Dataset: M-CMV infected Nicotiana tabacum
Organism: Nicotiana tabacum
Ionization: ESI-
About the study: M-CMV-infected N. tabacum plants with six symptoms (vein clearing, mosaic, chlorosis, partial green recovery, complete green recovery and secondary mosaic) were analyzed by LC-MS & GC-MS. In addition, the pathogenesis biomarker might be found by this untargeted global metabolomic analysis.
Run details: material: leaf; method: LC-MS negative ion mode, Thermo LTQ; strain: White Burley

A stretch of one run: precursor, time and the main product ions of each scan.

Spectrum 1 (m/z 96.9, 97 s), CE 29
(52.7,2); (96.6,100)

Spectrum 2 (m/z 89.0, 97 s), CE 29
(88.0,11); (88.7,100)

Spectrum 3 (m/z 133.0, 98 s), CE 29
(70.9,1); (73.0,1); (87.9,1); (100.9,1); (103.0,1); (104.1,1); (114.9,1); (132.8,100)

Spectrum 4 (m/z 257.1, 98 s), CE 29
(127.0,44); (128.0,9); (144.9,87); (145.9,4); (165.0,5); (166.0,18); (195.1,5); (213.1,13); (239.1,100); (240.1,18)

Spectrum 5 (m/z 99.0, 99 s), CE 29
(54.7,4); (98.7,100)

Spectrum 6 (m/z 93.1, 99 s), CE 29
(73.9,1); (76.9,1); (92.8,100)

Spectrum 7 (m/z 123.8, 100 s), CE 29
(61.8,100); (79.2,18); (79.8,51); (104.9,3); (123.9,15)

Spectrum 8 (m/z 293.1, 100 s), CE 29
(100.9,3); (112.9,8); (118.9,4); (130.9,100); (132.0,6); (138.9,5); (173.0,7); (180.0,3); (249.2,5)

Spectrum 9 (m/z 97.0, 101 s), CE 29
(52.8,2); (96.7,100)

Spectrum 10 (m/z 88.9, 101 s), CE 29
(88.3,30); (89.0,100)

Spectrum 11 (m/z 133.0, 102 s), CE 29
(101.0,1); (114.9,1); (132.8,100)

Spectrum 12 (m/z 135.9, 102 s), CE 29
(90.6,5); (105.9,1); (116.8,1); (135.9,100)

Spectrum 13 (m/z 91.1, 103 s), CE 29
(74.9,1); (90.7,100)

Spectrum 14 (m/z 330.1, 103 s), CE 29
(312.1,100)

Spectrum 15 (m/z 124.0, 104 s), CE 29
(61.6,100); (79.6,77); (104.8,4); (123.9,14)

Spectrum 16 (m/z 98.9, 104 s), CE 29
(54.7,5); (98.7,100)

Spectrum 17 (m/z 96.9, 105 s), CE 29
(52.7,2); (96.6,100)

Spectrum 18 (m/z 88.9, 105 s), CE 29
(88.1,16); (88.9,100)

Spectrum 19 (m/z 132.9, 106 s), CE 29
(115.0,1); (133.0,100)

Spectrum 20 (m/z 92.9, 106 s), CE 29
(74.9,1); (79.0,1); (89.9,1); (92.8,100)

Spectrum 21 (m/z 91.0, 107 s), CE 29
(59.0,1); (70.9,1); (88.9,1); (90.8,100)

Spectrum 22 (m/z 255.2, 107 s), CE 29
(83.9,3); (112.9,3); (118.7,2); (124.9,4); (130.0,2); (144.7,3); (159.1,3); (164.9,5); (168.9,4); (193.2,5); (195.9,3); (199.1,5); (209.3,3); (210.9,13); (211.9,9); (214.1,3); (219.0,6); (223.0,10); (224.4,3); (225.0,6); (226.1,3); (227.2,7); (229.0,2); (234.4,6); (235.9,6); (237.2,54); (238.1,13); (239.0,6); (240.4,2); (242.9,5); (246.9,6); (255.3,100)

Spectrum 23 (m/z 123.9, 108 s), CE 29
(61.8,100); (79.5,70); (104.9,4); (123.9,11)

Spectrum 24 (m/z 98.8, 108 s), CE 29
(54.6,3); (98.7,100)

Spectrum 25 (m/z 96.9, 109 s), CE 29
(52.8,3); (96.7,100)

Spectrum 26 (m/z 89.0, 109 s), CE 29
(88.1,13); (88.8,100)

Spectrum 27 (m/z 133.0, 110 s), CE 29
(115.0,1); (132.8,100)

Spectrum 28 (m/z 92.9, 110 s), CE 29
(74.9,1); (92.7,100)

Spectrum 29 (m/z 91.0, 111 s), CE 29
(70.9,1); (90.7,100)

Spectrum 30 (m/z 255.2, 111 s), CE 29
(101.8,3); (102.6,1); (127.4,2); (131.1,1); (145.0,1); (152.0,2); (166.9,1); (174.9,9); (177.6,1); (183.1,5); (189.5,1); (193.4,4); (194.1,10); (195.0,3); (196.0,1); (197.0,1); (209.2,5); (210.3,3); (211.1,8); (212.1,1); (214.1,5); (222.0,1); (222.7,2); (223.8,2); (224.8,16); (231.8,13); (235.1,2); (236.3,21); (237.2,34); (238.4,2); (239.2,5); (240.8,7); (241.9,7); (247.3,5); (252.4,4); (255.1,100)
